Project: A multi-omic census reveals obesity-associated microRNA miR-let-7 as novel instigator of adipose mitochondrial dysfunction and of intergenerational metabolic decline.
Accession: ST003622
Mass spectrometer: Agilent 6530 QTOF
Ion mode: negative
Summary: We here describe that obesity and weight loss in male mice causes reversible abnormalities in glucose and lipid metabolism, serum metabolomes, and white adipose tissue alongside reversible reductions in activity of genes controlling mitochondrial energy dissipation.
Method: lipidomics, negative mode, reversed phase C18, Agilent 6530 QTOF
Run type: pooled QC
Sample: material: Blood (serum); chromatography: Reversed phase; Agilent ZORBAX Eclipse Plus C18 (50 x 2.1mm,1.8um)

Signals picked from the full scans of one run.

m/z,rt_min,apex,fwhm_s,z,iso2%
613.007,10.47,2.7e3,282,-,-
478.990,10.47,1.6e3,24,-,-
301.012,10.47,1.5e3,7,-,-
382.131,10.47,1.1e3,11,-,-
766.979,10.47,1.1e3,3,-,-
464.139,10.47,1.1e3,6,-,-
101.004,10.48,2.5e3,8,-,-
253.032,10.48,1.9e3,3,-,-
240.981,10.48,1.7e3,17,-,-
171.102,10.49,1.2e3,5,-,-
745.008,10.49,1.3e3,26,-,-
101.000,10.50,2.0e3,2,-,-
465.016,10.50,1.2e3,49,-,-
768.995,10.50,1.1e3,7,-,-
663.013,10.51,1.1e3,8,-,-
307.030,10.53,2.0e3,15,-,-
203.031,10.53,1.8e3,19,-,-
367.003,10.54,1.5e3,5,-,-
96.968,10.54,1.1e3,3,-,-
438.971,10.54,1.8e3,94,-,-
401.136,10.54,1.4e3,2,-,-
529.014,10.54,1.2e3,3,-,-
174.004,10.55,1.8e3,35,-,-
297.085,10.55,1.7e3,19,-,-
240.101,10.55,1.6e3,12,-,-
156.028,10.55,1.1e3,9,-,-
283.034,10.56,3.3e3,44,-,-
269.091,10.56,2.7e3,51,-,-
219.009,10.56,1.5e3,51,-,-
499.169,10.56,1.2e3,14,-,-
983.007,10.57,1.7e3,55,-,-
581.034,10.57,1.6e3,6,-,-
301.007,10.57,1.5e3,7,-,-
447.029,10.58,2.3e3,35,-,-
311.170,10.58,1.4e3,20,-,-
520.910,10.59,1.4e3,6,-,-
309.176,10.59,2.1e3,24,-,-
353.204,10.59,1.9e3,16,-,-
197.965,10.59,1.7e3,60,-,-
792.862,10.59,1.2e3,4,-,-
965.996,10.59,1.2e3,49,-,-
284.992,10.59,1.1e3,5,-,-
113.074,10.60,3.1e3,11,-,-
113.991,10.60,2.1e3,71,-,-
203.104,10.60,1.4e3,18,-,-
1079.979,10.60,1.1e3,64,-,-
225.998,10.61,1.3e3,13,-,-
798.043,10.61,1.1e3,37,-,-
225.022,10.62,2.1e3,20,-,-
449.006,10.64,2.3e3,9,-,-
253.034,10.64,1.9e3,31,-,-
288.012,10.64,1.8e3,9,-,-
687.005,10.64,1.4e3,15,-,-
142.119,10.64,1.3e3,7,-,-
379.095,10.64,1.3e3,5,-,-
367.004,10.64,1.5e3,8,-,-
239.000,10.64,1.5e3,21,-,-
269.246,10.64,1.2e3,12,-,-
531.004,10.65,2.1e3,94,-,-
920.866,10.65,1.7e3,7,1,-
478.996,10.65,1.4e3,5,-,-
471.029,10.65,1.4e3,54,-,-
155.008,10.66,2.7e3,8,-,-
487.306,10.66,1.2e3,24,-,-
822.792,10.66,1.2e3,7,-,-
813.014,10.66,1.1e3,7,-,-
159.114,10.67,1.4e3,4,-,-
274.965,10.67,1.3e3,43,-,-
197.963,10.67,1.2e3,4,-,-
423.135,10.68,1.4e3,4,-,-
467.312,10.68,1.2e3,3,-,-
499.172,10.68,1.2e3,5,-,-
340.127,10.69,1.4e3,53,-,-
946.885,10.69,1.4e3,6,1,-
160.976,10.70,2.6e3,6,-,-
101.004,10.70,2.5e3,4,-,-
308.002,10.70,1.2e3,20,-,-
693.008,10.70,1.1e3,8,-,-
240.100,10.71,1.6e3,9,-,-
423.138,10.71,1.3e3,7,-,-
382.131,10.72,1.1e3,8,-,-
553.030,10.73,1.2e3,26,-,-
202.034,10.73,1.5e3,7,-,-
827.002,10.73,1.1e3,21,-,-
401.133,10.74,1.3e3,7,-,-
146.972,10.74,1.2e3,12,-,-
383.016,10.74,1.2e3,6,-,-
499.038,10.75,1.6e3,45,-,-
203.102,10.75,1.1e3,6,-,-
240.096,10.76,1.4e3,7,-,-
319.232,10.76,1.3e3,38,-,-
814.996,10.76,1.1e3,15,-,-
309.178,10.77,2.0e3,3,-,-
160.061,10.77,1.2e3,9,-,-
288.018,10.78,1.9e3,5,-,-
301.011,10.78,1.3e3,15,-,-
813.009,10.78,1.1e3,6,-,-
581.034,10.78,1.5e3,6,-,-
499.167,10.78,1.1e3,5,-,-
155.007,10.79,2.7e3,3,-,-
390.008,10.79,1.4e3,5,-,-
179.062,10.79,1.2e3,5,-,-
401.140,10.80,1.3e3,17,-,-
101.003,10.81,2.1e3,3,-,-
299.147,10.82,1.4e3,11,-,-
142.119,10.82,1.2e3,8,-,-
908.988,10.82,1.1e3,4,-,-
421.160,10.83,1.8e3,23,-,-
934.884,10.83,1.2e3,10,1,-
449.005,10.83,2.4e3,43,-,-
472.009,10.83,1.3e3,21,-,-
282.977,10.84,1.6e3,7,-,-
489.292,10.84,1.2e3,9,-,-
464.137,10.84,1.2e3,31,-,-
283.034,10.85,3.2e3,8,-,-
793.004,10.85,1.1e3,21,-,-
182.991,10.86,1.6e3,70,-,-
319.230,10.86,1.3e3,5,-,-
469.204,10.87,1.5e3,3,-,-
181.072,10.87,1.2e3,9,-,-
466.311,10.88,1.8e3,46,-,-
198.978,10.88,1.7e3,12,-,-
151.000,10.88,1.6e3,15,-,-
139.009,10.88,1.3e3,32,-,-
401.130,10.88,1.3e3,2,-,-
547.018,10.88,1.2e3,22,-,-
233.032,10.88,1.2e3,8,-,-
227.205,10.88,1.1e3,4,-,-
138.022,10.88,1.3e3,58,-,-
227.203,10.88,1.2e3,20,-,-
463.190,10.88,1.1e3,4,-,-
456.024,10.88,1.1e3,18,-,-
374.023,10.90,1.2e3,6,-,-
307.031,10.91,1.6e3,12,-,-
766.983,10.91,1.5e3,75,-,-
663.019,10.91,1.2e3,14,-,-
383.012,10.91,1.1e3,7,-,-
487.309,10.92,1.4e3,11,-,-
269.247,10.92,1.3e3,10,-,-
352.215,10.92,1.3e3,8,-,-
294.180,10.93,1.1e3,8,-,-
299.144,10.93,1.7e3,3,-,-
202.032,10.93,1.3e3,14,-,-
401.137,10.93,1.2e3,37,-,-
142.119,10.93,1.1e3,4,-,-
192.960,10.94,1.2e3,16,-,-
308.004,10.94,1.2e3,7,-,-
839.023,10.94,1.1e3,82,-,-
101.001,10.95,2.4e3,4,-,-
826.998,10.95,1.2e3,8,-,-
389.030,10.96,1.9e3,39,-,-
195.085,10.96,1.4e3,5,-,-
421.158,10.97,2.1e3,11,-,-
301.011,10.97,1.5e3,12,-,-
745.012,10.97,1.2e3,4,-,-
417.040,10.98,1.9e3,4,-,-
478.992,10.98,1.6e3,33,-,-
604.999,10.98,1.6e3,13,-,-
102.936,10.98,1.3e3,18,-,-
1037.011,10.98,1.2e3,44,-,-
203.105,10.98,1.1e3,10,-,-
441.001,10.98,2.0e3,18,-,-
983.006,10.98,1.7e3,18,-,-
423.132,10.98,1.4e3,9,-,-
949.003,10.98,1.3e3,17,-,-
233.031,10.98,1.2e3,2,-,-
277.187,10.99,2.3e3,7,-,-
396.989,10.99,1.2e3,48,-,-
403.118,10.99,1.2e3,6,-,-
732.989,11.01,1.2e3,14,-,-
605.005,11.02,1.7e3,48,-,-
238.999,11.02,1.4e3,6,-,-
179.060,11.02,1.4e3,17,-,-
146.971,11.02,1.2e3,12,-,-
792.861,11.02,1.2e3,12,-,-
233.031,11.02,1.5e3,14,-,-
948.901,11.02,1.3e3,3,1,-
827.012,11.02,1.2e3,5,-,-
379.092,11.02,1.2e3,11,-,-
469.282,11.02,1.1e3,7,-,-
447.033,11.03,2.2e3,18,-,-
198.980,11.04,1.3e3,3,-,-
367.005,11.05,1.5e3,2,-,-
745.003,11.05,1.2e3,3,-,-
974.921,11.05,1.1e3,8,-,-
308.000,11.06,1.3e3,2,-,-
181.074,11.06,1.3e3,6,-,-
303.003,11.06,1.3e3,15,-,-
813.010,11.07,1.1e3,18,-,-
101.000,11.07,2.2e3,25,-,-
301.009,11.07,1.7e3,5,-,-
446.981,11.07,1.5e3,3,-,-
401.132,11.07,1.2e3,4,-,-
284.989,11.07,1.2e3,3,-,-
520.970,11.08,1.9e3,61,-,-
827.002,11.08,1.1e3,8,-,-
169.065,11.08,1.1e3,5,-,-
159.080,11.09,2.5e3,10,-,-
560.993,11.09,1.6e3,117,-,-
160.059,11.10,1.1e3,7,-,-
